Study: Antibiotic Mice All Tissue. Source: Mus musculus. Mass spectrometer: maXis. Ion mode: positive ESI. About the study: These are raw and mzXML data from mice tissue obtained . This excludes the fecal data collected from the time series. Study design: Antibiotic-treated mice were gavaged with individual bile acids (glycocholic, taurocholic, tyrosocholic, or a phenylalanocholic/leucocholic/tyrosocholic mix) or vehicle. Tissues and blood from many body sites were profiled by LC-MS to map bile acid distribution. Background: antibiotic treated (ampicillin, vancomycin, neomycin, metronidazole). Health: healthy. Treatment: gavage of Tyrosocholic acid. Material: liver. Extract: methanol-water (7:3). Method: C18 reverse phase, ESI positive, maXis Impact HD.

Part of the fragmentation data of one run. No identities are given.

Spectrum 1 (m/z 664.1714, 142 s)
m/z (Th) | rel. int.
177.0317 | 248
184.0968 | 108
254.0595 | 97
259.1142 | 119
261.1250 | 96
293.0979 | 396
306.0761 | 93
437.1533 | 1000
438.1555 | 170
439.1497 | 114
566.1951 | 654
567.1911 | 168
622.0245 | 149
664.1741 | 94

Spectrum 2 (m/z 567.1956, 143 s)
m/z (Th) | rel. int.
120.0841 | 26
180.0545 | 28
180.0891 | 176
181.0846 | 52
194.1066 | 134
213.0817 | 30
313.0569 | 30
313.1406 | 1000
314.1424 | 187
315.1372 | 29
331.1502 | 73
332.1627 | 27
383.0158 | 28
550.1906 | 25

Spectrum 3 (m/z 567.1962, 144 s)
m/z (Th) | rel. int.
127.0866 | 57
152.0571 | 56
153.0526 | 52
180.0886 | 161
181.0940 | 50
187.0715 | 59
194.1037 | 142
195.1134 | 61
313.0459 | 56
313.0997 | 149
313.1399 | 1000
314.1438 | 393
315.1482 | 86
530.2590 | 51

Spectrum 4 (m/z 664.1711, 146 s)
m/z (Th) | rel. int.
177.0325 | 198
184.0950 | 104
231.0427 | 95
259.1112 | 157
261.1273 | 100
293.0990 | 421
437.1523 | 1000
438.1547 | 187
439.1544 | 122
535.1277 | 105
566.1965 | 811
567.1973 | 216
568.1955 | 88
664.1732 | 118

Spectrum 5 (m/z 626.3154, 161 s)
m/z (Th) | rel. int.
129.1035 | 101
161.0919 | 54
352.9727 | 55
393.9703 | 68
417.9543 | 56
456.9800 | 73
477.9924 | 66
540.0087 | 121
574.2653 | 53
595.2461 | 60
622.0342 | 178
623.0261 | 1000
623.9635 | 53
624.0367 | 330

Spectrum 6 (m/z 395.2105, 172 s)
m/z (Th) | rel. int.
101.0722 | 49
127.0429 | 62
129.1001 | 59
136.0614 | 1000
137.0623 | 129
176.0904 | 51
184.1068 | 65
214.0912 | 60
232.0837 | 63
243.0919 | 110
286.1840 | 61
341.1215 | 189
348.0563 | 64
360.1295 | 51

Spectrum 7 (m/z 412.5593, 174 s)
m/z (Th) | rel. int.
129.0995 | 36
136.0610 | 1000
137.0608 | 101
171.1123 | 52
178.9464 | 42
234.9670 | 38
317.0614 | 45
359.0630 | 71
360.9957 | 39
379.0099 | 127
379.0861 | 50
395.1827 | 40
397.0204 | 147
398.0289 | 43

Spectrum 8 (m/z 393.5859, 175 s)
m/z (Th) | rel. int.
136.0616 | 1000
137.0606 | 51
178.0743 | 33
214.0698 | 33
216.0303 | 27
232.0757 | 33
243.0873 | 164
244.0915 | 34
323.1154 | 25
334.0959 | 26
341.1251 | 111
342.1339 | 27
348.0721 | 43
359.1344 | 91

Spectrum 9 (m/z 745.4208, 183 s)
m/z (Th) | rel. int.
86.0321 | 74
129.1005 | 123
147.0774 | 76
169.0986 | 82
202.0854 | 66
202.1163 | 66
243.1361 | 101
253.1663 | 118
300.1296 | 79
399.2415 | 113
413.1853 | 61
622.0339 | 58
728.4164 | 78
745.4277 | 1000

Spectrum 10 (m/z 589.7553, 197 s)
m/z (Th) | rel. int.
102.0533 | 285
150.0566 | 258
243.0928 | 631
244.0997 | 161
251.1063 | 776
274.1044 | 107
288.1189 | 153
314.1336 | 1000
315.1408 | 214
385.1698 | 710
386.1770 | 118
456.2113 | 273
527.2485 | 169
584.2764 | 152

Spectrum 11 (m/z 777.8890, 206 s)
m/z (Th) | rel. int.
133.0609 | 220
227.0650 | 443
245.0768 | 257
288.1186 | 181
316.1100 | 864
317.1175 | 183
333.1362 | 65
341.1381 | 72
369.1310 | 130
387.1475 | 1000
388.1579 | 114
486.2169 | 186
487.2203 | 91
775.4094 | 83

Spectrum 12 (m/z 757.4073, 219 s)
m/z (Th) | rel. int.
133.0602 | 56
185.0896 | 166
185.1651 | 45
213.1585 | 67
243.1316 | 105
244.0911 | 75
256.1636 | 250
262.1025 | 46
284.1589 | 1000
285.1613 | 160
342.2024 | 58
383.2279 | 572
384.2293 | 125
496.3110 | 86

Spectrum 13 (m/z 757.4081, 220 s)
m/z (Th) | rel. int.
129.1021 | 82
171.1151 | 58
185.0923 | 236
230.0962 | 49
243.1313 | 109
256.1648 | 229
262.1078 | 77
284.1597 | 1000
342.2135 | 74
375.1807 | 54
383.2297 | 517
384.2346 | 85
496.3102 | 181
625.3562 | 51

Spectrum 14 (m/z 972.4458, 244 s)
m/z (Th) | rel. int.
86.0944 | 86
186.0858 | 99
218.1120 | 80
300.1367 | 134
374.1670 | 1000
375.1510 | 102
375.1791 | 88
462.2741 | 87
480.2804 | 184
514.2696 | 84
612.3196 | 74
622.0426 | 88
673.2905 | 331
674.3157 | 143

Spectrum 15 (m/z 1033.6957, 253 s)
m/z (Th) | rel. int.
337.2535 | 22
355.2603 | 22
462.2663 | 176
463.2715 | 54
480.2782 | 1000
481.2806 | 324
482.2784 | 97
483.2811 | 23
498.2888 | 117
499.2954 | 39
516.3027 | 98
517.3051 | 28
1031.5919 | 27

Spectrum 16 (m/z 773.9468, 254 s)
m/z (Th) | rel. int.
126.0218 | 36
337.2512 | 28
355.2620 | 24
462.2663 | 200
463.2685 | 55
480.2769 | 1000
481.2798 | 304
482.2801 | 88
498.2878 | 209
499.2909 | 64
500.2882 | 21
516.2991 | 81
517.3008 | 28

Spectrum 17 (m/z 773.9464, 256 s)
m/z (Th) | rel. int.
126.0224 | 43
337.2504 | 25
355.2619 | 34
462.2657 | 209
463.2689 | 62
480.2758 | 1000
481.2795 | 299
482.2774 | 81
498.2867 | 237
499.2907 | 72
500.2892 | 20
516.2985 | 72
517.3012 | 23

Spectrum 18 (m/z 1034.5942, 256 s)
m/z (Th) | rel. int.
126.0201 | 26
462.2652 | 199
463.2694 | 59
464.2686 | 22
480.2761 | 1000
481.2799 | 330
482.2776 | 95
498.2867 | 251
499.2909 | 80
500.2893 | 24
516.2980 | 84
517.3004 | 30
1031.5948 | 93
1032.5962 | 60

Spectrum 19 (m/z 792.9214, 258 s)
m/z (Th) | rel. int.
126.0224 | 145
128.0182 | 40
208.0652 | 41
337.2478 | 124
355.2605 | 95
462.2675 | 293
463.2757 | 61
464.2587 | 49
480.2788 | 1000
481.2328 | 67
481.2779 | 349
482.2759 | 151
498.2847 | 188
538.2838 | 56

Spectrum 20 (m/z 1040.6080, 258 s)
m/z (Th) | rel. int.
462.2686 | 136
480.2801 | 1000
481.2782 | 295
482.2771 | 84
483.2782 | 60
498.2851 | 447
499.2949 | 172
516.2982 | 361
538.2783 | 293
539.2812 | 64
1031.5894 | 867
1032.5933 | 421
1033.5941 | 216
1034.5831 | 89

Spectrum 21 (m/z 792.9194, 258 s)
m/z (Th) | rel. int.
126.0182 | 106
337.2541 | 51
355.2668 | 57
462.2686 | 184
463.2711 | 92
480.2770 | 1000
481.2809 | 236
482.2654 | 57
482.2914 | 85
483.2801 | 35
498.2932 | 72
499.3025 | 57
516.3024 | 40
538.2855 | 116

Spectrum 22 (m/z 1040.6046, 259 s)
m/z (Th) | rel. int.
462.2678 | 159
478.2574 | 69
480.2787 | 1000
481.2823 | 171
482.2852 | 130
498.2881 | 314
516.3019 | 319
517.2941 | 110
532.2906 | 79
533.3250 | 145
538.2827 | 170
1031.5942 | 590
1032.5887 | 323
1033.6130 | 156

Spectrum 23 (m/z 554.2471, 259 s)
m/z (Th) | rel. int.
126.0177 | 85
208.0686 | 58
241.1634 | 73
337.2542 | 107
355.2596 | 123
356.2570 | 67
373.2776 | 65
462.2677 | 142
480.2887 | 86
500.2106 | 67
518.2311 | 128
536.2388 | 521
537.2373 | 183
554.2491 | 1000

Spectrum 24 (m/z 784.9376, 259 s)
m/z (Th) | rel. int.
126.0199 | 43
462.2668 | 211
463.2638 | 117
480.2791 | 1000
481.2832 | 361
482.2845 | 79
498.2897 | 314
499.2868 | 68
516.3047 | 199
517.2941 | 53
520.2637 | 42
533.3250 | 81
538.2815 | 279
539.2921 | 117

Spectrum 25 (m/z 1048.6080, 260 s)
m/z (Th) | rel. int.
462.2679 | 195
478.2621 | 122
480.2794 | 1000
481.2805 | 294
482.2776 | 81
496.2777 | 67
498.2916 | 277
499.2958 | 113
514.2852 | 88
516.2940 | 162
532.2958 | 119
538.2744 | 152
1031.5972 | 92
1032.5944 | 71

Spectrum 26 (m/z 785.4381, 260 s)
m/z (Th) | rel. int.
126.0227 | 89
462.2585 | 264
463.2664 | 110
478.2574 | 159
479.2576 | 96
480.2752 | 1000
481.2718 | 257
482.2745 | 151
498.2857 | 287
499.2907 | 140
516.3016 | 217
533.3191 | 106
538.2791 | 361
539.2734 | 141

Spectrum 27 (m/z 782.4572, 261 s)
m/z (Th) | rel. int.
462.2540 | 98
478.2738 | 206
480.2765 | 1000
481.2790 | 308
496.2661 | 95
498.2872 | 190
499.2810 | 57
514.2734 | 68
516.2928 | 51
520.2778 | 55
532.2848 | 63
533.3286 | 60
538.2806 | 124
539.2851 | 65

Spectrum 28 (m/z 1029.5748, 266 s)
m/z (Th) | rel. int.
218.1061 | 82
355.2631 | 59
371.2639 | 54
462.2717 | 336
463.2727 | 65
478.2653 | 156
480.2807 | 873
481.2895 | 248
496.2729 | 1000
497.2753 | 300
498.2866 | 437
499.2808 | 70
514.2686 | 67
516.2992 | 103

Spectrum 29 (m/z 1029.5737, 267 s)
m/z (Th) | rel. int.
126.0195 | 88
127.0561 | 44
168.0674 | 40
462.2631 | 151
463.2716 | 83
478.2630 | 141
480.2789 | 432
481.2759 | 152
482.2855 | 52
496.2727 | 1000
497.2751 | 345
498.2820 | 270
499.2865 | 44
517.3046 | 45

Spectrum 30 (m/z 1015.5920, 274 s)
m/z (Th) | rel. int.
337.2528 | 136
461.2481 | 45
462.2650 | 1000
463.2715 | 319
464.2758 | 165
465.2711 | 51
480.2768 | 890
481.2788 | 231
482.2824 | 99
498.2870 | 635
499.2916 | 218
516.2958 | 438
517.3002 | 140
518.3063 | 38

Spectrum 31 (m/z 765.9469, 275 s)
m/z (Th) | rel. int.
337.2522 | 100
462.2671 | 1000
463.2696 | 329
464.2751 | 180
465.2813 | 67
480.2760 | 768
481.2797 | 216
482.2841 | 60
498.2882 | 597
499.2899 | 147
500.2958 | 61
516.2986 | 323
517.3040 | 129
518.3049 | 39

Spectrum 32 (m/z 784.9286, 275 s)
m/z (Th) | rel. int.
337.2550 | 107
462.2657 | 1000
463.2689 | 386
464.2827 | 315
465.2869 | 238
480.2809 | 650
481.2749 | 302
498.2825 | 338
499.2977 | 233
516.2972 | 367
517.2998 | 117
538.2802 | 694
539.2817 | 196
540.2901 | 131

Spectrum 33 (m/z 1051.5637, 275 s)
m/z (Th) | rel. int.
462.2405 | 187
462.2686 | 386
480.2760 | 270
481.2890 | 188
498.2876 | 869
499.2911 | 205
516.3049 | 933
517.3026 | 228
518.2990 | 152
533.3251 | 480
1031.5870 | 1000
1032.5985 | 734
1033.6034 | 240
1034.6063 | 175

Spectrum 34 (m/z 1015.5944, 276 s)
m/z (Th) | rel. int.
337.2480 | 94
462.2654 | 1000
463.2684 | 264
464.2735 | 107
480.2745 | 774
481.2801 | 186
482.2840 | 57
498.2858 | 616
499.2903 | 166
500.2849 | 73
516.2959 | 351
517.2996 | 88
518.2994 | 39
1015.5838 | 34

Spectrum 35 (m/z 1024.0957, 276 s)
m/z (Th) | rel. int.
462.2623 | 191
463.2608 | 81
464.2679 | 89
480.2757 | 392
481.2715 | 119
482.2762 | 74
498.2849 | 791
499.2957 | 251
500.2776 | 69
516.2983 | 1000
517.2997 | 325
1015.5924 | 506
1016.5955 | 362
1017.5995 | 139

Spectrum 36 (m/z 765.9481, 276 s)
m/z (Th) | rel. int.
337.2516 | 70
338.2587 | 35
462.2654 | 1000
463.2676 | 291
464.2765 | 232
480.2755 | 597
481.2787 | 176
482.2826 | 113
498.2903 | 656
499.2901 | 205
500.2827 | 111
516.2983 | 435
517.3045 | 147
518.2974 | 49

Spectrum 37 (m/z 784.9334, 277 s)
m/z (Th) | rel. int.
337.2542 | 259
413.2612 | 96
462.2668 | 842
463.2711 | 357
480.2771 | 670
481.2776 | 253
482.2826 | 207
498.2882 | 660
499.2943 | 141
516.3035 | 423
520.2933 | 101
538.2808 | 1000
539.2854 | 359
540.2763 | 184

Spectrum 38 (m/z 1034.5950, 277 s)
m/z (Th) | rel. int.
337.2518 | 60
462.2659 | 1000
463.2701 | 319
464.2669 | 89
480.2765 | 905
481.2796 | 301
482.2771 | 100
498.2872 | 971
499.2910 | 322
500.2861 | 97
516.2975 | 537
517.3008 | 174
1031.5895 | 375
1032.5944 | 246

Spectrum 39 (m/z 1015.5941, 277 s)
m/z (Th) | rel. int.
337.2596 | 107
462.2635 | 1000
463.2684 | 268
464.2599 | 145
480.2747 | 661
481.2813 | 266
482.2897 | 47
483.2816 | 78
498.2875 | 448
499.2900 | 173
500.2982 | 82
516.2454 | 45
516.3010 | 281
517.2977 | 98

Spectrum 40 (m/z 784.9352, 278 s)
m/z (Th) | rel. int.
337.2496 | 79
462.2668 | 684
463.2725 | 215
464.2531 | 91
480.2736 | 507
481.2719 | 170
498.2837 | 342
499.2929 | 124
516.2996 | 409
517.3177 | 155
520.2686 | 83
538.2817 | 1000
539.2842 | 268
540.2808 | 114

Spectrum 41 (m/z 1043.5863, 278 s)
m/z (Th) | rel. int.
462.2685 | 272
463.2601 | 95
480.2798 | 311
498.2856 | 532
499.2948 | 98
516.2982 | 431
517.2988 | 135
533.3259 | 294
534.3324 | 183
538.2801 | 99
1031.5844 | 1000
1032.5869 | 624
1033.5873 | 315
1034.5967 | 109

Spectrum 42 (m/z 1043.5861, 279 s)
m/z (Th) | rel. int.
462.2646 | 162
480.2815 | 344
481.2728 | 136
498.2878 | 465
499.2868 | 102
516.2990 | 568
517.3018 | 85
533.3309 | 224
534.3402 | 93
538.2714 | 109
1031.5958 | 1000
1032.5984 | 548
1033.5898 | 299
1034.5968 | 80

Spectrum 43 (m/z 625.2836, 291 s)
m/z (Th) | rel. int.
208.0614 | 57
331.9532 | 23
393.9685 | 47
413.9779 | 21
455.9845 | 42
475.9947 | 35
477.9885 | 64
478.9936 | 23
540.0040 | 123
541.0116 | 55
558.0166 | 42
559.0233 | 21
622.0313 | 1000
623.0322 | 352

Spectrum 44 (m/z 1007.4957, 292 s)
m/z (Th) | rel. int.
204.0918 | 42
220.9956 | 40
492.1312 | 60
492.1617 | 52
492.2377 | 1000
493.2379 | 390
494.2488 | 76
495.2255 | 47
496.2424 | 35
514.2120 | 347
515.2272 | 67
516.2302 | 102
517.2551 | 35
706.8441 | 48

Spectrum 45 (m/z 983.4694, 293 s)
m/z (Th) | rel. int.
101.0713 | 46
113.1292 | 46
240.0950 | 50
294.1808 | 71
319.2232 | 46
346.1749 | 111
363.1961 | 295
364.1940 | 46
365.1930 | 110
417.2126 | 201
492.1805 | 116
492.2384 | 1000
493.2465 | 317
494.2339 | 113

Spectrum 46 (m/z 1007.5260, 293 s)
m/z (Th) | rel. int.
198.1233 | 51
216.0297 | 45
234.0381 | 58
260.1660 | 92
269.1810 | 46
363.1907 | 135
488.2383 | 47
492.2380 | 1000
493.2397 | 231
494.2346 | 96
514.2161 | 209
515.1445 | 60
515.2237 | 98
785.3216 | 48

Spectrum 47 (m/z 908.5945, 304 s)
m/z (Th) | rel. int.
110.0719 | 29
120.0800 | 43
150.1314 | 25
183.1110 | 40
248.0869 | 39
464.2819 | 1000
465.2832 | 272
466.2353 | 27
466.2808 | 72
482.2929 | 209
483.3017 | 73
500.3131 | 30
502.2986 | 28
763.7145 | 39

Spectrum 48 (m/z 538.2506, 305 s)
m/z (Th) | rel. int.
91.0555 | 55
135.1180 | 50
148.0009 | 117
307.1297 | 51
367.0240 | 53
486.2698 | 121
502.2216 | 128
503.2124 | 76
504.2214 | 67
520.2354 | 299
521.2437 | 103
522.2414 | 66
530.2432 | 54
538.2490 | 1000

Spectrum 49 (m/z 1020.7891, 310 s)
m/z (Th) | rel. int.
217.1172 | 66
339.1526 | 52
355.2594 | 55
373.2720 | 530
374.2756 | 145
391.2108 | 64
391.2843 | 1000
392.2897 | 231
498.2941 | 85
533.3189 | 56
613.2894 | 67
817.5895 | 324
818.5866 | 286
819.5826 | 67

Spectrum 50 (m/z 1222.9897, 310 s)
m/z (Th) | rel. int.
217.1274 | 46
299.1228 | 58
355.2671 | 61
356.2624 | 47
373.2329 | 65
373.2775 | 150
391.2852 | 633
392.2918 | 95
463.1902 | 55
817.5859 | 1000
818.5178 | 50
818.5937 | 365
1022.9080 | 54

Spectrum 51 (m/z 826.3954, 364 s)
m/z (Th) | rel. int.
120.0828 | 106
136.0766 | 106
152.0712 | 541
188.0906 | 118
220.0350 | 238
361.2745 | 912
362.2775 | 322
502.2949 | 113
562.2922 | 245
563.2968 | 107
580.3077 | 1000
581.3068 | 352
610.3176 | 129
628.3251 | 234

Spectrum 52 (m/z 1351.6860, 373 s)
m/z (Th) | rel. int.
494.3200 | 66
580.3127 | 68
646.3414 | 78
652.3088 | 70
664.3461 | 659
665.3500 | 306
666.3553 | 61
670.3195 | 98
686.3292 | 156
687.3364 | 61
687.3759 | 47
688.3458 | 1000
689.3520 | 288
690.3377 | 48

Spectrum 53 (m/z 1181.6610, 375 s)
m/z (Th) | rel. int.
104.1067 | 87
121.0860 | 25
184.0731 | 44
361.2546 | 28
476.3191 | 27
494.2358 | 35
494.3242 | 1000
495.2631 | 41
495.3293 | 204
496.3335 | 89
516.2542 | 27
516.3054 | 146
517.3203 | 60
518.3210 | 35

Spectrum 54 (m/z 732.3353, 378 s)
m/z (Th) | rel. int.
92.0490 | 57
95.0522 | 57
150.0543 | 141
166.0489 | 1000
196.0583 | 469
197.0681 | 56
214.0678 | 614
232.0792 | 114
233.0856 | 69
250.0921 | 58
361.2286 | 61
385.2752 | 221
386.2744 | 114
678.3153 | 76

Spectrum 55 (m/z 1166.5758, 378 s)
m/z (Th) | rel. int.
361.2743 | 1000
362.2807 | 253
385.2900 | 65
494.3142 | 56
502.3047 | 59
544.3466 | 31
544.4147 | 34
546.3054 | 225
547.3004 | 114
548.2827 | 30
548.3232 | 30
643.2612 | 32
664.3528 | 34
664.4194 | 38

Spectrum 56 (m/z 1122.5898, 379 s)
m/z (Th) | rel. int.
361.2715 | 1000
362.2734 | 293
363.2777 | 35
385.2733 | 36
502.2897 | 610
503.2921 | 213
504.3046 | 29

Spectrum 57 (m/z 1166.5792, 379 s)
m/z (Th) | rel. int.
270.2271 | 59
361.2719 | 1000
362.2495 | 92
362.2770 | 258
363.2796 | 73
385.2692 | 161
502.2913 | 60
526.2880 | 79
546.2845 | 366
547.2820 | 139
548.2711 | 155
549.2759 | 71
664.3350 | 66
665.2517 | 81

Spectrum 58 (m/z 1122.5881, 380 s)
m/z (Th) | rel. int.
117.0642 | 30
307.8292 | 30
357.2753 | 31
361.2722 | 1000
362.2734 | 242
363.2770 | 33
386.2744 | 45
484.2839 | 29
502.2934 | 796
503.2966 | 142
520.3336 | 86
521.3425 | 33
526.2896 | 49
1120.5190 | 37

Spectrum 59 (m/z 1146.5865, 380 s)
m/z (Th) | rel. int.
173.0209 | 74
184.0709 | 320
362.2788 | 62
385.2750 | 1000
386.2805 | 382
387.2820 | 85
520.3428 | 279
521.3376 | 287
522.2811 | 133
522.3458 | 92
523.2759 | 76
524.2725 | 77
526.2964 | 622
527.2961 | 159

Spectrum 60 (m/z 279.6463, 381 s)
m/z (Th) | rel. int.
86.0944 | 141
104.1059 | 220
112.9893 | 148
124.9991 | 597
154.9448 | 92
180.9558 | 116
181.0250 | 137
184.0728 | 1000
185.0756 | 89
190.9602 | 143
198.9615 | 114
216.9758 | 135
240.0921 | 152
258.0384 | 76

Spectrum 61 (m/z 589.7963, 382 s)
m/z (Th) | rel. int.
146.9791 | 143
184.0735 | 1000
240.1036 | 135
337.2026 | 107
407.2595 | 129
479.1875 | 268
480.1920 | 104
497.1995 | 209
498.2024 | 96
506.2518 | 81
520.3421 | 176
521.3428 | 106
531.2551 | 265
532.2445 | 107

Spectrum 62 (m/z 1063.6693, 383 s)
m/z (Th) | rel. int.
184.0730 | 1000
185.0754 | 66
502.3297 | 21
520.3398 | 787
521.3446 | 209
522.3475 | 37
544.3421 | 611
545.3440 | 179
546.3464 | 45
1063.6777 | 257

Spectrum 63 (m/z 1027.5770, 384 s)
m/z (Th) | rel. int.
184.0755 | 135
198.0502 | 66
361.2744 | 256
385.2732 | 197
386.2713 | 88
478.3076 | 70
484.2801 | 85
485.2773 | 71
502.2937 | 827
503.2967 | 187
508.2799 | 142
524.2676 | 87
526.2944 | 1000
527.3020 | 164

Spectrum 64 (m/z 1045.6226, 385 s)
m/z (Th) | rel. int.
184.0713 | 598
216.0485 | 71
361.2701 | 258
362.2708 | 97
484.2746 | 155
502.2920 | 1000
503.2890 | 148
520.3394 | 126
521.3366 | 92
544.3410 | 512
545.3411 | 123
546.2634 | 63
546.3351 | 78
548.2706 | 76

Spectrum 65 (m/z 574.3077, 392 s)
m/z (Th) | rel. int.
86.0964 | 83
98.9845 | 59
104.1062 | 47
125.0006 | 77
147.1142 | 38
155.0097 | 197
173.0203 | 36
184.0728 | 1000
185.0756 | 253
186.0788 | 49
313.2337 | 62
313.2754 | 392
314.2765 | 88
388.2898 | 38

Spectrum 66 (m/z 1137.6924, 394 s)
m/z (Th) | rel. int.
104.1050 | 69
184.0726 | 416
185.0751 | 61
492.2449 | 48
496.2202 | 54
496.2852 | 60
496.3406 | 1000
497.3415 | 261
498.3484 | 65
518.3177 | 255
519.3315 | 88
642.3563 | 57
686.3214 | 45

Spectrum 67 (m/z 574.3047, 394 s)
m/z (Th) | rel. int.
98.9826 | 210
103.0753 | 58
155.0074 | 141
173.0195 | 116
184.0684 | 273
185.0747 | 197
240.0939 | 56
257.2394 | 47
261.0409 | 65
313.2706 | 1000
314.2673 | 148
387.2918 | 89
402.3076 | 47
495.3020 | 50

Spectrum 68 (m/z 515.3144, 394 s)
m/z (Th) | rel. int.
104.0794 | 62
104.1059 | 257
146.9811 | 1000
147.9892 | 47
164.9883 | 70
184.0694 | 219
212.0458 | 43
240.1000 | 564
257.2581 | 44
313.2739 | 667
314.0599 | 41
314.2746 | 65
437.1638 | 47
459.2476 | 985

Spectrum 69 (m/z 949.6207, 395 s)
m/z (Th) | rel. int.
104.1068 | 22
136.0678 | 25
184.0712 | 805
185.0608 | 55
185.0839 | 55
313.2790 | 24
454.2937 | 64
459.2379 | 40
478.3345 | 43
496.3387 | 1000
497.2354 | 22
497.3423 | 202
498.3503 | 38

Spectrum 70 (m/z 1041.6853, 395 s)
m/z (Th) | rel. int.
86.0912 | 28
104.1075 | 41
184.0717 | 1000
185.0751 | 52
496.3375 | 397
497.3357 | 65
498.3317 | 43
518.3241 | 30
544.3349 | 50
545.3343 | 39
546.3507 | 320
547.3495 | 131
592.3476 | 28
1041.6804 | 104

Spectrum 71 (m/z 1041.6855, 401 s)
m/z (Th) | rel. int.
104.1061 | 108
184.0728 | 100
496.3391 | 1000
497.3426 | 250
498.3444 | 48
546.3540 | 904
547.3574 | 258
548.3597 | 50
599.4375 | 29
649.4538 | 29
1041.6876 | 503

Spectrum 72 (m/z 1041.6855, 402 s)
m/z (Th) | rel. int.
104.1060 | 163
184.0705 | 162
478.3277 | 43
496.3386 | 1000
497.3406 | 261
498.3413 | 67
518.3221 | 79
519.3293 | 34
528.3441 | 27
544.3408 | 37
546.3538 | 772
547.3607 | 228
548.3616 | 56
1041.6860 | 277

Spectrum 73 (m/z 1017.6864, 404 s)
m/z (Th) | rel. int.
104.1074 | 124
184.0724 | 812
460.2484 | 28
496.3402 | 1000
497.3450 | 287
498.3446 | 59
504.3466 | 27
518.3212 | 142
519.3289 | 34
520.3458 | 71
522.3531 | 824
523.3535 | 285
544.3455 | 27
1017.6979 | 330

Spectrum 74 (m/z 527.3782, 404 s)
m/z (Th) | rel. int.
95.0852 | 51
104.1086 | 70
184.0725 | 1000
185.0771 | 448
186.0781 | 367
187.0797 | 66
211.1982 | 52
240.1014 | 55
242.1194 | 58
242.1486 | 106
243.1315 | 58
268.2299 | 82
339.2843 | 73
340.2930 | 71

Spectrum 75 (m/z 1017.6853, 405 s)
m/z (Th) | rel. int.
104.1045 | 130
171.1255 | 49
184.0744 | 1000
185.0766 | 45
496.3385 | 834
497.3365 | 175
498.3419 | 49
518.3160 | 56
522.3533 | 633
523.3616 | 126
544.3403 | 102
592.1453 | 41
833.4537 | 42
1017.6814 | 176

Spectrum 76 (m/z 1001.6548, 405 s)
m/z (Th) | rel. int.
183.1022 | 29
184.0731 | 991
185.0721 | 50
339.2837 | 34
480.3029 | 83
496.3433 | 106
497.3519 | 29
518.3217 | 46
519.3311 | 32
520.3364 | 44
522.3543 | 1000
523.3088 | 39
523.3507 | 190
592.3435 | 30

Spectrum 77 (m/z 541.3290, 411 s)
m/z (Th) | rel. int.
86.0979 | 42
104.1068 | 959
146.9821 | 64
184.0739 | 183
240.0948 | 32
339.2867 | 172
445.1954 | 29
475.2101 | 56
485.2621 | 1000
486.2649 | 78
504.2773 | 80
504.3505 | 122
505.3416 | 73
541.3256 | 54

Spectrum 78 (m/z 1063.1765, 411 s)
m/z (Th) | rel. int.
104.1077 | 205
184.0737 | 59
522.3547 | 222
523.3654 | 69
524.3593 | 62
536.3643 | 53
544.2391 | 44
544.3378 | 1000
545.3338 | 231
546.3521 | 76
597.3776 | 61
1043.6829 | 67

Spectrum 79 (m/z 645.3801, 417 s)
m/z (Th) | rel. int.
122.0594 | 131
134.0597 | 53
140.0710 | 112
152.0692 | 229
170.0801 | 48
188.0907 | 492
189.0935 | 64
206.1027 | 118
220.0351 | 139
294.0710 | 98
341.3020 | 1000
342.3074 | 209
542.3172 | 84
560.3308 | 183

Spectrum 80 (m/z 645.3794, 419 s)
m/z (Th) | rel. int.
122.0597 | 55
134.0601 | 55
140.0691 | 185
152.0683 | 222
170.0794 | 128
188.0906 | 512
189.0919 | 49
206.1002 | 188
220.0303 | 112
294.0746 | 87
341.3027 | 1000
342.3073 | 285
542.3234 | 94
560.3280 | 139

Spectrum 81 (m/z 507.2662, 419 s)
m/z (Th) | rel. int.
86.0988 | 57
91.0582 | 61
98.9864 | 65
104.1074 | 392
124.9831 | 88
137.0405 | 61
163.0143 | 77
176.9883 | 57
183.0287 | 53
184.0722 | 1000
185.0706 | 64
186.0972 | 60
195.0047 | 251
313.2697 | 91

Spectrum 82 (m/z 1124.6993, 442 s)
m/z (Th) | rel. int.
104.1080 | 107
184.0746 | 143
506.3668 | 49
524.3691 | 1000
525.3758 | 338
526.3903 | 76
546.3528 | 125
1121.6426 | 20

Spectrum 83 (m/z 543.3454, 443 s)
m/z (Th) | rel. int.
104.1071 | 1000
105.1089 | 71
146.9818 | 86
184.0726 | 147
341.2750 | 32
341.3015 | 88
477.2371 | 30
487.1994 | 33
487.2760 | 950
488.2818 | 84
506.2696 | 39
506.3566 | 80
507.3661 | 32
543.3391 | 44

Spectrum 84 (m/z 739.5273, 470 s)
m/z (Th) | rel. int.
185.0724 | 65
189.0050 | 86
245.2257 | 80
257.0240 | 77
263.2256 | 120
264.2741 | 67
313.0929 | 117
334.1774 | 63
337.2598 | 67
342.1851 | 69
411.2003 | 191
413.1968 | 102
414.1990 | 92
739.5325 | 1000

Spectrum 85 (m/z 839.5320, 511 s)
m/z (Th) | rel. int.
184.0346 | 66
184.0726 | 1000
185.0789 | 59
345.2207 | 51
509.2793 | 515
510.2859 | 127
527.2901 | 69
532.2642 | 59
654.6331 | 100
778.5781 | 89

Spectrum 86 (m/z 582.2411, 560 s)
m/z (Th) | rel. int.
211.0910 | 22
225.1071 | 32
227.1122 | 37
269.1064 | 33
271.1045 | 29
286.1313 | 180
287.1266 | 50
295.1063 | 20
299.1371 | 1000
300.1361 | 137
525.2713 | 26

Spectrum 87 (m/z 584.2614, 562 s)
m/z (Th) | rel. int.
101.0683 | 56
160.0830 | 50
227.1200 | 103
258.0994 | 51
268.1194 | 51
284.1154 | 49
286.1310 | 434
293.1245 | 48
297.1163 | 53
298.1346 | 59
299.1393 | 1000
300.1405 | 143
365.0224 | 47
558.0178 | 57

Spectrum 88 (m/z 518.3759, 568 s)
m/z (Th) | rel. int.
190.9054 | 93
205.1510 | 73
229.0951 | 61
249.0630 | 78
252.7929 | 54
305.0955 | 106
305.1283 | 473
306.1364 | 145
361.1906 | 1000
362.1972 | 417
417.2563 | 266
418.2578 | 108
473.3077 | 104

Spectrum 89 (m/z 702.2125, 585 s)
m/z (Th) | rel. int.
223.0648 | 376
225.0417 | 257
285.0084 | 347
286.0105 | 140
299.0581 | 665
300.0603 | 153
341.0150 | 127
355.0672 | 1000
356.0710 | 241
357.0664 | 179
359.0254 | 277
360.0278 | 134
371.1038 | 142
429.0919 | 208

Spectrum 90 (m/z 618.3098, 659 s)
m/z (Th) | rel. int.
290.9321 | 466
311.0081 | 269
315.0682 | 432
317.0648 | 342
333.0730 | 1000
335.0678 | 389
351.9388 | 436
415.9850 | 321
521.2111 | 680
522.2310 | 385
523.2007 | 333
539.9775 | 346
540.0258 | 744
558.0020 | 321

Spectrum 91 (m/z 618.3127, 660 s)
m/z (Th) | rel. int.
315.0570 | 604
317.0559 | 161
333.0659 | 1000
334.0709 | 269
335.0666 | 521
413.9640 | 172
415.9656 | 159
455.9872 | 152
477.9970 | 144
521.2255 | 877
522.2202 | 381
523.2210 | 379
540.0027 | 608
558.0083 | 172
